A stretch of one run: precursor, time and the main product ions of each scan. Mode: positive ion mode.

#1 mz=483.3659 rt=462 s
97.103, 11 | 125.099, 6 | 153.088, 5 | 164.117, 4 | 165.096, 4
171.101, 6 | 181.086, 4 | 189.109, 11 | 191.120, 3 | 211.134, 5
214.121, 6 | 222.134, 3 | 227.130, 3 | 284.146, 3 | 333.218, 3
433.317, 3 | 481.362, 10 | 483.369, 100

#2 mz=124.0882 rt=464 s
115.958, 2 | 124.088, 100

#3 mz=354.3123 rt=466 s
95.088, 4 | 99.061, 4 | 117.070, 5 | 149.100, 5 | 150.101, 4
313.287, 14 | 331.304, 100 | 332.307, 32 | 333.303, 8

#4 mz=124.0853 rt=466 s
123.085, 2 | 123.912, 2 | 124.038, 20 | 124.087, 100

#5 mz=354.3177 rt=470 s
77.004, 7 | 95.015, 13 | 115.056, 5 | 121.073, 5 | 127.015, 7
131.087, 5 | 135.083, 6 | 145.105, 6 | 201.162, 6 | 313.293, 18
314.295, 8 | 331.303, 100 | 332.307, 50 | 333.303, 6 | 349.309, 16
350.314, 8 | 350.989, 6 | 354.316, 92

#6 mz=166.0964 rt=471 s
124.086, 42 | 125.069, 5 | 166.100, 100

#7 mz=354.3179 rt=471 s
97.049, 5 | 99.063, 4 | 131.089, 4 | 151.013, 4 | 175.158, 5
176.074, 5 | 209.085, 5 | 245.197, 4 | 295.280, 6 | 296.153, 4
313.283, 5 | 314.292, 13 | 315.294, 8 | 331.302, 70 | 332.304, 27
333.302, 6 | 349.314, 18 | 354.319, 100

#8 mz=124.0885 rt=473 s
124.036, 12 | 124.087, 100

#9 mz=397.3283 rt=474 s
95.048, 15 | 181.087, 10 | 197.072, 9 | 243.168, 10 | 309.282, 16
329.166, 5 | 335.154, 7 | 352.051, 8 | 379.320, 9 | 397.324, 100

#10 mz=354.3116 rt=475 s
95.015, 8 | 113.081, 4 | 117.077, 6 | 131.088, 9 | 145.103, 4
147.082, 6 | 295.280, 4 | 313.292, 12 | 331.302, 100 | 332.308, 29
349.310, 5

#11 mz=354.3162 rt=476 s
95.018, 5 | 95.046, 4 | 95.088, 4 | 99.061, 12 | 117.077, 4
127.091, 5 | 129.067, 4 | 131.086, 10 | 137.091, 4 | 150.100, 3
157.100, 4 | 303.268, 5 | 313.295, 18 | 314.297, 11 | 331.303, 72
332.306, 33 | 333.307, 8 | 354.319, 100

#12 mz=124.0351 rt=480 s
115.967, 12 | 124.038, 100

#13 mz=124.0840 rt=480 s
123.091, 8 | 124.037, 21 | 124.086, 100 | 124.149, 1

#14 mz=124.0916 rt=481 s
123.089, 4 | 124.035, 14 | 124.065, 4 | 124.087, 100

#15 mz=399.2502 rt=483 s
135.110, 7 | 165.101, 8 | 209.076, 5 | 229.133, 8 | 258.051, 4
259.090, 6 | 259.159, 7 | 296.288, 19 | 296.316, 10 | 306.110, 7
379.339, 9 | 397.234, 8 | 399.247, 100

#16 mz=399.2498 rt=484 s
95.046, 9 | 101.074, 10 | 137.138, 11 | 161.135, 19 | 189.033, 7
210.074, 8 | 251.130, 6 | 259.092, 7 | 267.266, 6 | 275.163, 7
296.302, 15 | 314.207, 7 | 329.181, 11 | 363.319, 6 | 383.319, 8
397.206, 9 | 397.258, 8 | 399.254, 100

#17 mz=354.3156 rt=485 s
99.065, 7 | 101.044, 8 | 117.075, 7 | 131.089, 6 | 135.085, 5
145.113, 5 | 313.294, 18 | 314.300, 6 | 315.295, 7 | 331.303, 100
332.308, 27 | 349.315, 5 | 354.319, 86

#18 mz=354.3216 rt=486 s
77.008, 4 | 97.041, 5 | 101.046, 5 | 117.078, 4 | 131.094, 5
245.233, 4 | 295.283, 6 | 313.295, 24 | 331.305, 100 | 332.303, 22
333.304, 6 | 349.315, 6 | 354.319, 74

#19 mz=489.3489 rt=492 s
148.088, 8 | 173.130, 8 | 179.146, 23 | 233.117, 100 | 234.110, 16
247.121, 17 | 259.149, 15 | 328.293, 10 | 342.758, 17 | 345.104, 12
472.329, 9 | 484.993, 5 | 485.297, 11 | 487.225, 7

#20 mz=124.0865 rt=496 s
107.058, 1 | 124.087, 100

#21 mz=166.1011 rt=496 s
124.087, 28 | 125.079, 7 | 166.098, 100

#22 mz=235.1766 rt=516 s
86.100, 64 | 162.072, 10 | 174.055, 17 | 193.175, 9 | 199.097, 4
235.180, 100

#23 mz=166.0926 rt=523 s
123.092, 15 | 124.085, 100 | 125.086, 21 | 126.080, 16 | 151.015, 18

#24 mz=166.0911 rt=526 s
124.087, 100 | 151.006, 17

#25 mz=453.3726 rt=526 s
95.088, 32 | 109.102, 23 | 149.130, 50 | 161.127, 24 | 163.142, 29
178.162, 24 | 180.183, 25 | 189.162, 26 | 203.176, 53 | 213.174, 29
215.188, 34 | 224.150, 25 | 228.188, 26 | 259.161, 25 | 273.185, 56
297.141, 25 | 303.238, 43 | 393.345, 100

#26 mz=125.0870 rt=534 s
107.058, 8 | 125.085, 100

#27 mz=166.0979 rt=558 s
85.037, 4 | 124.088, 25 | 125.069, 6 | 142.969, 3 | 148.085, 8
151.043, 3 | 166.099, 100

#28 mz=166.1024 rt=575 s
124.087, 100 | 125.073, 14 | 126.090, 17 | 148.088, 13

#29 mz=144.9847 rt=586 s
103.957, 16 | 104.047, 18 | 121.966, 63 | 123.974, 11 | 144.982, 100

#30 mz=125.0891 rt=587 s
123.965, 2 | 124.039, 2 | 124.063, 2 | 124.087, 100 | 125.086, 22

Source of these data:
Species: Homo sapiens
MS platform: maXis
Preparation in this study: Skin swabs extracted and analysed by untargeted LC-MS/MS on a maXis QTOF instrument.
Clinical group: psoriasis
Material: skin swab
Dataset: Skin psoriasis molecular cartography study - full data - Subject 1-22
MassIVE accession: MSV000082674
